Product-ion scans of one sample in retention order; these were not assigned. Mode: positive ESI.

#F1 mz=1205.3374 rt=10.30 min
| ProductMz | int (%) |
| :-: | :-: |
| 965.830 | 100 |
| 1202.343 | 85 |
| 1205.335 | 47 |
| 948.797 | 17 |
| 903.748 | 15 |
| 603.540 | 12 |
| 429.090 | 10 |
| 988.721 | 9 |
| 355.074 | 8 |
| 503.105 | 6 |
| 931.783 | 6 |
| 299.064 | 5 |
| 988.853 | 5 |
| 647.505 | 4 |
| 948.836 | 4 |
| 359.028 | 3 |
| 988.688 | 3 |
| 988.794 | 3 |
| 431.090 | 3 |
| 601.522 | 3 |
| 430.091 | 3 |
| 356.076 | 3 |
| 369.123 | 2 |
| 913.787 | 2 |
| 281.050 | 2 |
| 1202.439 | 2 |
| 1201.957 | 2 |

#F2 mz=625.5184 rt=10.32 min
| ProductMz | int (%) |
| :-: | :-: |
| 625.520 | 100 |
| 589.517 | 90 |
| 523.472 | 24 |
| 587.505 | 14 |
| 395.074 | 4 |
| 339.286 | 4 |
| 201.045 | 3 |
| 623.544 | 2 |
| 219.051 | 2 |

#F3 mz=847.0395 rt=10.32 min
| ProductMz | int (%) |
| :-: | :-: |
| 827.708 | 100 |
| 625.516 | 52 |
| 589.521 | 22 |
| 523.470 | 7 |
| 573.490 | 7 |
| 549.489 | 5 |
| 587.504 | 5 |
| 575.506 | 5 |
| 601.523 | 4 |
| 551.502 | 3 |
| 547.473 | 3 |
| 339.288 | 3 |
| 571.472 | 3 |

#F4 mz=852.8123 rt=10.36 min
| ProductMz | int (%) |
| :-: | :-: |
| 577.516 | 100 |
| 578.514 | 19 |
| 651.537 | 18 |
| 579.516 | 14 |
| 554.509 | 8 |
| 553.508 | 7 |
| 555.514 | 6 |
| 576.510 | 5 |
| 552.505 | 3 |
| 551.506 | 2 |

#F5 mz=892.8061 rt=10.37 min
| ProductMz | int (%) |
| :-: | :-: |
| 601.519 | 100 |
| 575.503 | 97 |
| 577.519 | 95 |
| 603.535 | 7 |
| 265.253 | 6 |
| 263.238 | 6 |
| 239.237 | 5 |
| 313.273 | 4 |
| 339.288 | 4 |
| 892.797 | 4 |
| 573.491 | 3 |
| 857.754 | 2 |
| 245.227 | 2 |
| 247.241 | 2 |
| 319.263 | 2 |

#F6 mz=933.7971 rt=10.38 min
| ProductMz | int (%) |
| :-: | :-: |
| 905.757 | 100 |
| 917.816 | 54 |
| 933.789 | 41 |
| 623.500 | 5 |
| 601.518 | 3 |

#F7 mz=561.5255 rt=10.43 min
| ProductMz | int (%) |
| :-: | :-: |
| 561.524 | 100 |
| 57.074 | 10 |
| 71.090 | 6 |
| 83.086 | 3 |
| 57.038 | 3 |

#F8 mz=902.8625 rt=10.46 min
| ProductMz | int (%) |
| :-: | :-: |
| 603.526 | 100 |
| 604.536 | 98 |
| 605.540 | 91 |
| 602.521 | 85 |
| 601.512 | 77 |
| 885.783 | 69 |
| 600.507 | 57 |
| 599.504 | 19 |
| 629.542 | 9 |
| 867.772 | 9 |
| 607.555 | 8 |
| 606.555 | 8 |
| 628.539 | 7 |
| 899.953 | 6 |
| 884.780 | 5 |
| 263.237 | 5 |
| 264.241 | 3 |
| 552.506 | 3 |
| 577.513 | 3 |
| 578.523 | 3 |
| 553.509 | 3 |
| 579.525 | 3 |
| 897.779 | 3 |
| 265.251 | 3 |
| 576.507 | 2 |
| 339.289 | 2 |
| 341.303 | 2 |
| 340.293 | 2 |

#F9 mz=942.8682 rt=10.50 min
| ProductMz | int (%) |
| :-: | :-: |
| 938.817 | 100 |
| 931.772 | 97 |
| 617.551 | 23 |
| 59.064 | 13 |
| 856.744 | 12 |
| 857.748 | 10 |
| 921.792 | 9 |
| 591.536 | 7 |
| 641.548 | 6 |
| 623.503 | 4 |
| 651.535 | 4 |
| 639.538 | 4 |
| 603.536 | 2 |
| 625.515 | 2 |
| 644.571 | 2 |

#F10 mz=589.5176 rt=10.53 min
| ProductMz | int (%) |
| :-: | :-: |
| 551.504 | 100 |
| 589.521 | 46 |
| 371.052 | 46 |
| 195.035 | 14 |
| 329.006 | 7 |
| 395.072 | 7 |
| 565.520 | 6 |
| 201.043 | 4 |
| 310.998 | 4 |
| 353.044 | 3 |
| 565.075 | 2 |

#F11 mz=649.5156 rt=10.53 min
| ProductMz | int (%) |
| :-: | :-: |
| 551.504 | 100 |
| 589.521 | 89 |
| 371.055 | 33 |
| 649.519 | 32 |
| 395.072 | 12 |
| 329.004 | 6 |
| 195.036 | 6 |
| 219.055 | 4 |
| 310.997 | 4 |
| 565.512 | 4 |
| 589.096 | 4 |
| 589.383 | 3 |
| 565.559 | 3 |
| 589.583 | 3 |
| 549.758 | 2 |
| 395.090 | 2 |
| 201.042 | 2 |
| 565.078 | 2 |

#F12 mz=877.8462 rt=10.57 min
| ProductMz | int (%) |
| :-: | :-: |
| 604.536 | 100 |
| 578.520 | 100 |
| 603.532 | 96 |
| 577.516 | 94 |
| 576.505 | 72 |
| 580.536 | 66 |
| 575.502 | 58 |
| 579.533 | 55 |
| 860.780 | 17 |
| 606.550 | 8 |
| 875.029 | 7 |
| 263.237 | 6 |
| 265.253 | 6 |
| 605.558 | 5 |
| 239.237 | 4 |
| 842.768 | 3 |
| 313.274 | 3 |
| 859.779 | 3 |
| 266.256 | 3 |
| 264.240 | 2 |
| 602.631 | 2 |
| 339.290 | 2 |

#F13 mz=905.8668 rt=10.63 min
| ProductMz | int (%) |
| :-: | :-: |
| 605.544 | 100 |
| 603.530 | 81 |
| 604.534 | 81 |
| 606.548 | 78 |
| 607.558 | 47 |
| 608.561 | 35 |
| 602.524 | 31 |
| 888.804 | 18 |
| 601.520 | 17 |
| 631.559 | 4 |
| 632.563 | 4 |
| 902.960 | 3 |
| 577.513 | 3 |
| 870.793 | 3 |
| 265.252 | 3 |
| 576.507 | 2 |
| 578.517 | 2 |
| 575.503 | 2 |
| 263.237 | 2 |

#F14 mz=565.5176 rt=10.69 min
| ProductMz | int (%) |
| :-: | :-: |
| 561.525 | 100 |
| 371.054 | 46 |
| 537.524 | 28 |
| 195.035 | 13 |
| 329.008 | 6 |
| 310.998 | 2 |

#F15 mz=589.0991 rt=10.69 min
| ProductMz | int (%) |
| :-: | :-: |
| 561.522 | 100 |
| 371.055 | 76 |
| 565.534 | 62 |
| 395.073 | 36 |
| 195.035 | 22 |
| 537.529 | 22 |
| 201.044 | 13 |
| 329.011 | 10 |
| 565.084 | 7 |
| 219.053 | 4 |
| 310.995 | 3 |
| 353.043 | 3 |
| 268.950 | 2 |

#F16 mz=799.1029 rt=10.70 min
| ProductMz | int (%) |
| :-: | :-: |
| 631.566 | 100 |
| 411.047 | 96 |
| 217.018 | 59 |
| 605.078 | 34 |
| 561.524 | 23 |
| 799.104 | 14 |
| 395.073 | 14 |
| 565.527 | 12 |
| 371.055 | 12 |
| 587.062 | 7 |
| 537.527 | 6 |
| 781.082 | 4 |
| 393.034 | 3 |
| 565.075 | 3 |
| 219.054 | 3 |
| 631.672 | 3 |
| 329.009 | 2 |
| 588.550 | 2 |
| 409.745 | 2 |

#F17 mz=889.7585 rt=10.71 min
| ProductMz | int (%) |
| :-: | :-: |
| 889.766 | 100 |
| 869.767 | 81 |
| 579.535 | 43 |
| 551.503 | 21 |
| 592.551 | 2 |
| 587.536 | 2 |
| 589.522 | 2 |
| 591.552 | 2 |
| 590.558 | 2 |
| 590.529 | 2 |

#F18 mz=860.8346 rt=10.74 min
| ProductMz | int (%) |
| :-: | :-: |
| 563.541 | 100 |
| 561.525 | 61 |
| 587.542 | 53 |
| 843.782 | 25 |
| 537.525 | 20 |
| 575.504 | 20 |
| 834.792 | 14 |
| 601.520 | 13 |
| 619.566 | 4 |
| 589.557 | 3 |
| 617.552 | 2 |
| 834.604 | 2 |
| 577.519 | 2 |

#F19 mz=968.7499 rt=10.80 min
| ProductMz | int (%) |
| :-: | :-: |
| 942.846 | 100 |
| 883.771 | 33 |
| 645.580 | 22 |
| 599.502 | 17 |
| 671.597 | 14 |
| 910.793 | 14 |
| 968.762 | 10 |
| 951.838 | 10 |
| 925.818 | 10 |
| 669.581 | 7 |
| 619.566 | 6 |
| 631.566 | 6 |
| 643.565 | 5 |
| 629.549 | 4 |
| 601.520 | 4 |
| 627.533 | 4 |
| 641.547 | 4 |
| 653.547 | 4 |
| 593.551 | 4 |
| 603.533 | 3 |
| 633.581 | 2 |
| 884.782 | 2 |
| 655.568 | 2 |

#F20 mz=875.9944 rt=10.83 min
| ProductMz | int (%) |
| :-: | :-: |
| 579.535 | 100 |
| 602.522 | 17 |
| 576.507 | 16 |
| 578.523 | 14 |
| 575.505 | 8 |
| 577.519 | 7 |
| 601.518 | 7 |
| 253.254 | 4 |
| 858.770 | 4 |
| 593.552 | 3 |

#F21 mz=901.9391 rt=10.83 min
| ProductMz | int (%) |
| :-: | :-: |
| 875.793 | 100 |
| 602.523 | 86 |
| 604.538 | 45 |
| 601.519 | 41 |
| 603.535 | 25 |
| 576.508 | 17 |
| 578.524 | 16 |
| 884.781 | 15 |
| 577.519 | 9 |
| 575.504 | 9 |
| 600.506 | 8 |
| 579.537 | 8 |
| 599.501 | 5 |
| 858.765 | 4 |
| 619.568 | 2 |

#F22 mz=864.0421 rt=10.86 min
| ProductMz | int (%) |
| :-: | :-: |
| 590.559 | 100 |
| 564.544 | 84 |
| 633.579 | 61 |
| 589.556 | 47 |
| 563.539 | 46 |
| 537.524 | 42 |
| 846.799 | 30 |
| 578.522 | 24 |
| 629.551 | 24 |
| 577.519 | 15 |
| 604.540 | 7 |
| 606.546 | 6 |
| 605.541 | 5 |
| 576.510 | 3 |
| 603.532 | 3 |
| 580.532 | 2 |

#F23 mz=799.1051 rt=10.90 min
| ProductMz | int (%) |
| :-: | :-: |
| 563.539 | 100 |
| 411.046 | 88 |
| 619.566 | 68 |
| 217.017 | 42 |
| 605.073 | 31 |
| 799.105 | 12 |
| 587.056 | 5 |
| 393.041 | 2 |

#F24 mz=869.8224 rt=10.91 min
| ProductMz | int (%) |
| :-: | :-: |
| 563.538 | 100 |
| 836.806 | 43 |
| 537.525 | 41 |
| 581.541 | 37 |
| 582.544 | 27 |
| 580.537 | 20 |
| 577.516 | 14 |
| 819.780 | 13 |
| 815.747 | 13 |
| 551.501 | 6 |
| 579.536 | 5 |
| 565.553 | 4 |
| 591.573 | 2 |

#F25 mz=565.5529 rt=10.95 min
| ProductMz | int (%) |
| :-: | :-: |
| 565.554 | 100 |
| 371.054 | 14 |
| 217.018 | 13 |
| 195.035 | 4 |
| 411.046 | 3 |
| 329.008 | 2 |
| 563.771 | 1 |
| 310.997 | 1 |
| 71.088 | 1 |
| 57.073 | 1 |
| 85.103 | 1 |

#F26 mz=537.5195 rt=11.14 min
| ProductMz | int (%) |
| :-: | :-: |
| 537.517 | 100 |
| 71.088 | 12 |
| 57.074 | 4 |
| 239.004 | 4 |
| 85.105 | 2 |
| 59.064 | 2 |
| 57.038 | 1 |

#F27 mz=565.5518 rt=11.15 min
| ProductMz | int (%) |
| :-: | :-: |
| 565.555 | 100 |
| 371.054 | 43 |
| 195.035 | 13 |
| 537.523 | 6 |
| 329.007 | 6 |
| 310.995 | 2 |
| 57.073 | 1 |
| 353.044 | 1 |
| 268.948 | 1 |
| 71.087 | 1 |

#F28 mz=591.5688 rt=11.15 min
| ProductMz | int (%) |
| :-: | :-: |
| 591.572 | 100 |
| 565.556 | 54 |
| 371.055 | 14 |
| 195.036 | 3 |
| 329.005 | 2 |
| 537.521 | 1 |

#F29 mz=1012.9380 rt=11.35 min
| ProductMz | int (%) |
| :-: | :-: |
| 1012.930 | 100 |
| 715.661 | 23 |
| 713.646 | 14 |
| 601.520 | 13 |
| 995.904 | 7 |
| 599.504 | 6 |
| 819.043 | 2 |
| 1009.724 | 1 |
| 977.892 | 1 |
| 627.535 | 1 |
| 717.677 | 1 |
| 687.630 | 1 |

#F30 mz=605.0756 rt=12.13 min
| ProductMz | int (%) |
| :-: | :-: |
| 217.018 | 100 |
| 411.047 | 91 |
| 605.071 | 13 |
| 587.055 | 7 |
| 429.045 | 4 |

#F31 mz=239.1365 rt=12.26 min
| ProductMz | int (%) |
| :-: | :-: |
| 239.140 | 100 |
| 197.040 | 78 |
| 196.038 | 29 |
| 197.091 | 28 |
| 116.967 | 19 |
| 163.075 | 16 |
| 180.978 | 14 |
| 155.044 | 13 |
| 170.081 | 9 |
| 117.971 | 6 |
| 195.035 | 6 |
| 152.890 | 6 |
| 198.990 | 6 |
| 154.086 | 4 |
| 169.097 | 4 |
| 157.028 | 4 |
| 197.127 | 3 |
| 105.034 | 3 |
| 152.070 | 3 |
| 155.083 | 3 |
| 84.081 | 3 |
| 197.142 | 3 |
| 127.050 | 2 |
| 80.949 | 2 |
| 179.086 | 2 |
| 179.024 | 2 |
| 59.063 | 2 |
| 88.939 | 2 |

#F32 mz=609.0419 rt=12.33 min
| ProductMz | int (%) |
| :-: | :-: |
| 393.036 | 100 |
| 609.045 | 18 |
| 217.017 | 15 |
| 415.208 | 4 |
| 350.989 | 2 |

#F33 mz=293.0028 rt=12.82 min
| ProductMz | int (%) |
| :-: | :-: |
| 269.004 | 100 |
| 146.873 | 90 |
| 148.888 | 69 |
| 250.994 | 69 |
| 232.983 | 46 |
| 293.005 | 19 |
| 287.015 | 17 |
| 235.068 | 9 |
| 166.899 | 9 |
| 193.021 | 6 |
| 156.999 | 4 |
| 208.947 | 3 |
| 237.113 | 3 |
| 190.936 | 3 |
| 283.024 | 3 |
| 149.022 | 2 |
| 251.144 | 2 |
| 217.016 | 2 |
| 235.183 | 2 |

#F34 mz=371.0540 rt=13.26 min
| ProductMz | int (%) |
| :-: | :-: |
| 195.035 | 100 |
| 371.053 | 97 |
| 329.008 | 24 |
| 310.996 | 14 |
| 268.949 | 9 |
| 116.968 | 7 |
| 353.042 | 6 |
| 184.854 | 5 |
| 59.064 | 2 |
| 295.001 | 2 |
| 252.953 | 2 |

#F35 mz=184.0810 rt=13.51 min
| ProductMz | int (%) |
| :-: | :-: |
| 101.009 | 100 |
| 161.065 | 71 |
| 111.004 | 51 |
| 143.055 | 44 |
| 124.025 | 39 |
| 82.999 | 39 |
| 184.078 | 31 |
| 59.063 | 21 |
| 119.020 | 18 |
| 142.035 | 12 |
| 161.029 | 10 |
| 84.080 | 9 |
| 101.950 | 9 |
| 143.019 | 8 |
| 142.977 | 7 |
| 179.037 | 7 |
| 101.109 | 6 |
| 142.101 | 6 |
| 179.076 | 4 |
| 166.053 | 3 |
| 142.056 | 3 |
| 142.048 | 2 |

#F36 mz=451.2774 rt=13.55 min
| ProductMz | int (%) |
| :-: | :-: |
| 274.978 | 100 |
| 390.973 | 89 |
| 408.985 | 62 |
| 414.951 | 49 |
| 292.985 | 36 |
| 415.210 | 33 |
| 143.153 | 25 |
| 59.063 | 24 |
| 256.965 | 20 |
| 214.954 | 19 |
| 432.967 | 18 |
| 304.859 | 17 |
| 330.932 | 15 |
| 414.984 | 14 |
| 195.034 | 14 |
| 270.911 | 13 |
| 324.886 | 13 |
| 322.882 | 13 |
| 332.929 | 13 |
| 408.895 | 11 |
| 292.916 | 11 |
| 232.964 | 11 |
| 326.880 | 10 |
| 312.945 | 10 |
| 306.892 | 9 |
| 348.978 | 8 |
| 415.060 | 8 |
| 293.030 | 8 |

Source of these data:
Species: Rattus norvegicus
Preparation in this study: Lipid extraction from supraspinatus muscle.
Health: rotator cuff tear
Setting: right shoulder
Time: 0 days after surgery
Material: supraspinatus muscle
Study: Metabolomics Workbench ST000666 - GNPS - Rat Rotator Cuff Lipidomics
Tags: Metabolomics Workbench, ST000666, MS analysis
Accession: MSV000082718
